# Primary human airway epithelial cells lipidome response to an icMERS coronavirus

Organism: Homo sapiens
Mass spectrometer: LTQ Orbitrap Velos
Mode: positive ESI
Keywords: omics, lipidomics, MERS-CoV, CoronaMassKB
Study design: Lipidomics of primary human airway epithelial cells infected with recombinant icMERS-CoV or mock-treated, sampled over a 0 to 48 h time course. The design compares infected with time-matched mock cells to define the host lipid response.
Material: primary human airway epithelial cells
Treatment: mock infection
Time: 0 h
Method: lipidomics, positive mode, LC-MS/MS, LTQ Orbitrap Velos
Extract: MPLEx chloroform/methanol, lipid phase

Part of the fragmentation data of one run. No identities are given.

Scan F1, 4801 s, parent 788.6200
771.8329  4; 770.9431  13; 770.2617  6; 746.5192  2; 730.7213  3; 729.7009  3; 728.5883  2; 647.7219  3; 603.6288  42; 552.8124  3; 524.4779  2; 506.4084  3; 184.9897  6; 184.0540  100

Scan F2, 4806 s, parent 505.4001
497.0158  13; 488.3105  22; 487.4162  100; 469.4392  8; 463.1948  14; 462.2430  11; 447.2898  19; 446.0515  22; 445.2425  31; 419.9195  9; 417.2109  13; 343.1173  8; 283.0768  8; 281.1230  8

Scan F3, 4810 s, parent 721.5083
689.8314  3; 597.4919  4; 595.3400  6; 570.1931  3; 469.1968  6; 397.8628  3; 392.9432  3; 324.0159  3; 218.1368  3; 185.0775  12; 184.0736  100; 150.9315  4; 146.9828  7; 105.0889  3

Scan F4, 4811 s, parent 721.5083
705.6321  34; 704.8521  49; 703.8011  100; 702.9355  37; 685.6570  28; 679.7454  25; 663.4156  39; 662.2064  37; 661.2506  72; 636.3623  18; 597.5514  28; 595.5079  52; 387.2984  16; 184.1577  38

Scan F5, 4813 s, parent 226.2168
209.1450  20; 208.1592  45; 194.1986  1; 184.9791  3; 184.1513  12; 169.1949  5; 168.1413  6; 167.1529  100; 166.1061  61; 162.2004  1; 155.1056  5; 140.1384  2; 98.1134  1; 86.0772  34

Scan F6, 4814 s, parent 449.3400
433.1609  21; 432.2466  22; 431.3598  100; 407.3921  16; 405.2333  18; 389.3251  35; 373.2334  17; 309.2451  27; 308.1882  26; 291.2482  41; 290.2203  32; 289.1405  18; 142.1658  29; 141.0267  30

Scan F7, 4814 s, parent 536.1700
503.1084  9; 476.8712  69; 451.8630  10; 417.8580  32; 415.0373  54; 359.0296  18; 344.9768  13; 320.9201  13; 299.0623  100; 281.0517  48; 223.0641  9; 221.0847  7; 167.0558  15; 149.0452  36

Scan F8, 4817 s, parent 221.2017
204.1916  18; 203.1991  100; 193.1213  25; 185.1270  10; 179.2009  30; 177.1807  10; 176.0516  8; 165.1110  16; 163.0522  13; 161.1627  27; 149.1242  15; 123.1082  12; 118.1472  25; 95.1264  8

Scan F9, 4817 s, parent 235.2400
217.1955  3; 217.1593  2; 207.0804  2; 193.0209  13; 189.1280  1; 179.1070  2; 175.9850  1; 156.9999  2; 147.1167  1; 132.9637  1; 132.1387  2; 118.1229  100; 105.0337  3; 95.0857  1

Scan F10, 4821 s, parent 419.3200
419.3200  5; 401.3455  1; 378.8502  4; 377.8421  1; 360.8394  100; 359.8308  4; 345.1561  2; 335.8319  2; 271.1170  1; 263.9006  1; 149.0234  21; 137.0581  1; 117.0700  14; 91.0540  2

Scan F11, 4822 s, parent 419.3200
402.3380  16; 401.3078  40; 375.1812  5; 363.3531  9; 361.1570  8; 360.2393  4; 359.2879  19; 358.4106  4; 297.3093  18; 293.1616  50; 275.0811  100; 221.1732  10; 149.0065  18; 127.0914  38

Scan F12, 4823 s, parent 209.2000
209.2004  7; 191.9768  8; 191.0962  100; 189.7794  2; 173.1547  3; 168.0321  3; 167.0902  31; 163.1752  5; 153.1946  5; 149.0409  69; 126.1022  3; 123.1551  3; 111.1444  2; 109.1362  5

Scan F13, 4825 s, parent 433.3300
416.3443  24; 415.3574  65; 389.4131  10; 375.3463  13; 373.2567  14; 322.9610  67; 320.9569  100; 307.2637  19; 293.2073  11; 289.1852  37; 275.2804  48; 208.9626  14; 141.1187  41; 127.1635  26

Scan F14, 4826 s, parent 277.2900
260.0324  3; 259.1514  11; 241.2326  2; 235.1119  4; 234.1585  1; 221.1552  2; 219.0880  2; 217.0728  3; 203.0237  4; 146.1280  100; 132.9792  1; 132.1075  33

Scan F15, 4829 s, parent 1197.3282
1180.1699  77; 1179.3352  100; 1141.4019  57; 1137.9796  65; 1137.1912  40; 1135.8638  97; 1109.9019  53; 980.7615  44; 920.9147  64; 835.8920  69; 782.7727  50; 722.6095  33; 610.8676  36; 588.4542  38

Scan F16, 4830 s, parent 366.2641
349.2453  36; 348.2634  100; 331.3304  9; 330.3030  11; 324.2115  30; 322.2299  13; 321.3799  7; 320.3220  13; 309.1169  12; 308.2885  9; 307.1432  11; 306.0903  60; 280.2878  9; 278.1200  8

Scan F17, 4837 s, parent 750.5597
733.8901  6; 732.8068  26; 715.6409  4; 708.5835  5; 707.5946  100; 690.7136  6; 663.7003  5; 652.5839  8; 627.7473  7; 626.6746  15; 609.6383  11; 412.3266  7; 390.3583  16; 386.8234  5

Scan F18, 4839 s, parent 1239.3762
1223.3928  85; 1222.3607  58; 1198.5640  47; 1182.9836  61; 1180.2981  74; 1155.7324  100; 1153.8113  85; 1071.0574  50; 1064.0623  43; 1013.1624  77; 985.7886  58; 905.8254  54; 873.0028  44; 653.8469  58

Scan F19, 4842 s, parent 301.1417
284.3128  23; 283.2840  100; 282.1954  12; 274.3080  15; 265.3177  11; 259.0983  34; 257.8038  22; 243.1477  16; 242.1445  17; 241.1858  50; 223.1134  11; 199.1245  13; 185.1738  11; 183.1531  16

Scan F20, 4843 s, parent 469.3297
452.4765  42; 451.2343  100; 411.2942  22; 410.1305  24; 409.2047  47; 385.2129  13; 329.2145  43

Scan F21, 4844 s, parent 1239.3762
1239.3661  100; 1222.3098  8; 1221.2355  14; 1206.1190  8; 1182.4700  6; 1181.5497  8; 1180.2339  6; 1179.4320  16; 1165.2147  6; 1154.6702  7; 1137.4583  8; 1104.1982  11; 1089.5457  7; 645.7577  6

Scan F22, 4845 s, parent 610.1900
591.6642  26; 418.9956  11; 400.9851  11; 355.0702  100; 353.3973  23; 352.3936  15; 299.0619  27; 297.3347  19; 296.3313  19; 285.0099  42; 281.0516  13; 239.0949  19; 221.0844  27; 149.0450  19

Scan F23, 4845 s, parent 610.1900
593.3429  4; 592.6774  8; 591.7886  17; 577.1418  6; 415.1697  2; 371.2618  5; 355.0974  100; 281.0894  5; 267.0578  2; 221.0188  4

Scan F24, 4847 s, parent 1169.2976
1151.3533  100; 1134.2069  23; 1110.3495  32; 1109.2222  19; 1107.7225  23; 1102.6589  18; 1084.4261  30; 1083.0741  15; 1066.0922  15; 1002.8055  22; 871.4346  20; 868.6396  14; 835.5526  24; 306.2740  14

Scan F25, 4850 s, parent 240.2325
223.2474  7; 222.2098  14; 198.2158  2; 181.9413  7; 181.2039  100; 180.1372  9; 169.2141  1; 143.1685  1; 141.0650  6; 100.1191  42

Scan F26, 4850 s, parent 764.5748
745.8569  6; 640.5950  9; 623.5071  9; 601.5099  7; 337.8706  6; 247.9903  7; 186.0785  15; 185.0771  23; 184.0737  59; 172.0399  6; 164.0085  12; 111.9562  6; 106.1202  6; 102.1279  100

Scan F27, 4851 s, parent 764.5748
747.6632  38; 746.8569  100; 728.8735  13; 721.6171  47; 706.4996  21; 705.5925  28; 704.4496  39; 678.9897  13; 627.6884  14; 623.7123  45; 588.7119  12; 579.5718  15; 574.3641  12; 546.5647  11

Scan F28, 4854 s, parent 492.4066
484.4964  9; 483.8812  21; 475.3701  49; 474.3900  79; 462.0981  6; 456.4666  12; 450.4341  7; 448.3776  12; 447.3903  100; 434.4251  18; 433.2444  15; 432.3102  36; 431.2636  8; 407.3085  17

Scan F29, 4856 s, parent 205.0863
200.2458  16; 163.1753  29; 156.9580  24; 149.0788  100; 147.0998  28; 145.1716  21; 129.0848  7; 123.1243  9; 106.1293  17; 68.9074  7

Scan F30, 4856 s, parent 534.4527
493.8842  15; 492.8826  46; 475.8750  28; 474.8728  100; 433.8657  13; 415.8627  39; 360.8421  10; 356.8471  9; 347.9236  21; 322.9130  9; 317.9157  11; 306.9203  14; 300.9098  9; 288.9103  19

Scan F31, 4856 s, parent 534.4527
518.3210  14; 517.3473  60; 516.4846  100; 493.0505  16; 492.1983  13; 490.1465  19; 477.2268  20; 475.9930  40; 475.0065  47; 474.0077  59; 449.2775  18; 415.8769  31; 393.3300  21; 296.3185  15

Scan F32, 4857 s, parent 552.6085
535.6674  64; 534.6709  100; 496.3407  17; 297.3596  11; 296.3528  47

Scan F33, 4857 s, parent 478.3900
458.2351  2; 437.8650  4; 436.8524  2; 419.8532  100; 418.8579  10; 360.8393  29; 359.8453  2; 346.6543  2; 322.9154  35; 304.9047  13; 281.9095  2; 265.9617  1; 263.9016  3; 182.1096  2

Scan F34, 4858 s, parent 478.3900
461.2701  83; 460.4198  100; 459.7188  15; 435.1003  9; 434.3132  14; 433.4629  12; 420.0848  30; 419.0581  37; 418.1583  49; 408.2729  8; 393.1584  11; 371.1876  11; 360.6779  30; 337.2766  8

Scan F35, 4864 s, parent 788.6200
771.7946  4; 770.9161  8; 770.0598  4; 745.4275  2; 730.7300  3; 728.8853  3; 703.5948  2; 647.7178  2; 603.6875  37; 524.4548  2; 506.4281  2; 504.4204  2; 185.0068  6; 183.9842  100

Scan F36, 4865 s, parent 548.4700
548.4664  100; 433.8726  38; 357.3909  34; 351.3497  35; 306.1423  54; 269.9426  33; 264.2678  68; 158.9931  31; 111.1136  32; 97.1013  41

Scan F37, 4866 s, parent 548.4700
540.0811  9; 532.1186  16; 531.4092  51; 530.4223  100; 513.4570  11; 512.4819  8; 506.4818  8; 504.8350  8; 491.4104  8; 490.2946  16; 489.1898  19; 488.1780  29; 475.3819  37; 461.2871  8

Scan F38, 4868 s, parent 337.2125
320.2904  13; 319.2595  100; 309.3455  8; 301.2700  13; 295.1965  29; 293.3094  18; 291.2383  9; 281.1832  8; 279.1258  12; 277.2360  33; 263.1755  10; 262.2267  7; 245.2177  6; 181.1704  6

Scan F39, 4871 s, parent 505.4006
496.8792  19; 488.5004  27; 487.5010  100; 469.5486  13; 463.3065  19; 462.1112  9; 461.3098  13; 447.3411  24; 446.1713  11; 445.3248  45; 431.2947  12; 417.2418  14; 283.1591  15; 282.0990  9

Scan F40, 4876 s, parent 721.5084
705.6265  31; 704.5931  82; 703.6881  100; 703.0010  51; 679.5573  30; 677.3364  28; 663.6619  29; 662.5359  29; 661.5410  86; 597.5745  27; 595.3943  43; 580.4952  34; 533.4916  28; 184.1046  39

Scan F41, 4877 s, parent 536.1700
503.1080  12; 476.8709  72; 451.8629  9; 417.8578  30; 415.0371  54; 359.0295  16; 344.9770  11; 320.9198  11; 299.0622  100; 281.0515  48; 223.0638  9; 221.0846  8; 167.0557  14; 149.0451  36

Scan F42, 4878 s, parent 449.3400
433.2305  29; 432.2984  26; 431.3781  95; 413.3977  24; 391.3163  15; 389.2932  25; 309.2794  24; 308.2278  24; 291.1486  100; 290.2534  69; 289.1671  31; 142.1189  42; 141.0927  44; 99.0640  14

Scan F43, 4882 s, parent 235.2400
217.1956  4; 207.0804  4; 193.1230  2; 193.0207  12; 179.1069  5; 175.1122  2; 156.9997  3; 133.1019  2; 132.9633  2; 132.1382  2; 123.1173  1; 118.1229  100; 109.1015  2; 105.0338  4

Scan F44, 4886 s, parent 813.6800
797.0416  4; 795.8495  42; 755.7560  3; 754.7946  9; 753.8853  10; 751.8192  3; 728.6938  8; 726.6479  7; 725.7146  5; 628.6983  4; 623.2894  3; 606.7800  5; 208.0461  5; 184.1015  100

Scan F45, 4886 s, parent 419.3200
378.8504  5; 377.8386  2; 360.8395  100; 359.8345  3; 335.8318  3; 302.9254  1; 197.0790  2; 149.0236  21; 137.0576  1; 117.0702  14; 106.9034  1; 91.0546  1

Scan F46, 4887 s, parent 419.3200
402.3775  8; 401.3332  41; 377.2962  7; 361.2063  11; 360.2109  8; 359.1985  25; 345.2886  11; 297.2581  14; 293.1858  22; 289.2167  8; 275.1325  100; 149.0727  22; 127.1168  51; 85.0833  15

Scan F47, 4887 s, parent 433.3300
392.8505  3; 360.8402  2; 322.9175  5; 321.0051  1; 320.9197  4; 212.9484  4; 211.0955  2; 210.9503  32; 208.9532  23; 154.1199  1; 149.0229  5; 123.0415  3; 109.1018  2; 98.9844  100

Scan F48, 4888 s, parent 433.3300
416.3543  39; 415.3367  71; 373.1066  24; 322.9586  77; 320.8944  100; 319.0891  13; 307.2309  23; 289.1959  49; 275.1563  55; 211.0042  16; 209.0023  12; 141.0372  31; 127.0472  28; 85.1173  12

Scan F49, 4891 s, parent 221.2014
204.2545  8; 203.1757  100; 194.1111  6; 193.1739  15; 185.0423  12; 180.0365  8; 179.1310  29; 178.2117  7; 175.2130  14; 165.1199  22; 164.1335  9; 161.1418  5; 115.1410  10; 113.0298  4

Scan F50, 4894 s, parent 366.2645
349.2948  32; 348.2801  100; 338.3222  12; 331.3177  7; 330.2785  11; 324.2837  18; 320.2439  7; 309.1714  6; 307.1483  20; 306.2669  50; 278.1850  13; 265.2337  14; 227.1427  8; 225.2118  8

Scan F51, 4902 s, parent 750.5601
733.6896  7; 732.6012  23; 714.5494  5; 707.5482  100; 692.7987  4; 690.0283  4; 688.6570  5; 652.6895  7; 627.5793  5; 626.6796  17; 459.4875  4; 412.3834  12; 390.3999  9; 387.0602  5

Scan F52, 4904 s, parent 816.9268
816.9279  100; 284.3325  1; 185.0771  1; 184.0738  10

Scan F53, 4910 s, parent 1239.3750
1222.3085  100; 1210.4812  35; 1181.9940  20; 1056.2222  21; 1030.4672  20; 1025.0865  23; 1022.9078  14; 923.1317  16; 832.7992  15; 799.4553  15; 767.6349  14; 756.8031  22; 536.7904  19; 484.5328  15

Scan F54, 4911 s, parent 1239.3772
1222.3210  42; 1221.3154  100; 1193.9833  28; 1180.1677  35; 1179.0641  20; 1154.4296  18; 1120.0963  21; 1107.6638  26; 1100.6611  25; 967.2999  42; 929.7400  21; 901.5381  22; 899.9279  22; 889.8943  22

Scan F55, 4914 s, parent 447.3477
431.2426  6; 430.5249  1; 429.4462  2; 307.1985  29; 289.0953  100; 149.0110  4; 141.0846  56; 99.0703  14; 85.0920  17; 83.0840  2

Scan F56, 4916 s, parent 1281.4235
1264.1074  100; 1263.3323  47; 1250.4376  35; 1236.5771  37; 1222.9712  97; 1221.4485  47; 1204.1652  65; 1107.9337  35; 1094.4395  36; 1059.9606  38; 1028.1483  35; 974.6902  48; 694.7227  78; 552.4884  62

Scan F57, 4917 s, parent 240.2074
223.1941  7; 222.1916  11; 212.1395  1; 198.1603  3; 195.1030  1; 181.9736  4; 181.1412  100; 180.1087  6; 168.9629  2; 164.1611  5; 141.1788  7; 140.1873  1; 114.0356  2; 100.0880  38

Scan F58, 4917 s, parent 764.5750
662.3254  6; 443.2539  6; 440.5229  6; 393.4825  6; 253.8250  6; 186.0782  12; 185.0770  17; 184.0733  52; 140.8836  7; 120.9657  12; 109.0061  5; 102.1279  100; 93.0321  7

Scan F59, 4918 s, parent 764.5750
747.6337  56; 746.7373  100; 728.7078  37; 722.6738  16; 721.5884  68; 706.5961  41; 704.3390  38; 690.1638  18; 680.3829  21; 679.4447  35; 640.6047  22; 623.6373  45; 579.5000  20; 503.4095  17

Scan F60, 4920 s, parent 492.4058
484.5642  12; 475.3503  33; 474.4487  76; 456.3069  15; 450.3114  9; 449.2520  7; 447.3516  100; 434.3234  13; 433.3928  16; 432.1704  26; 418.8983  9; 405.3402  7; 393.3463  7; 343.2961  7
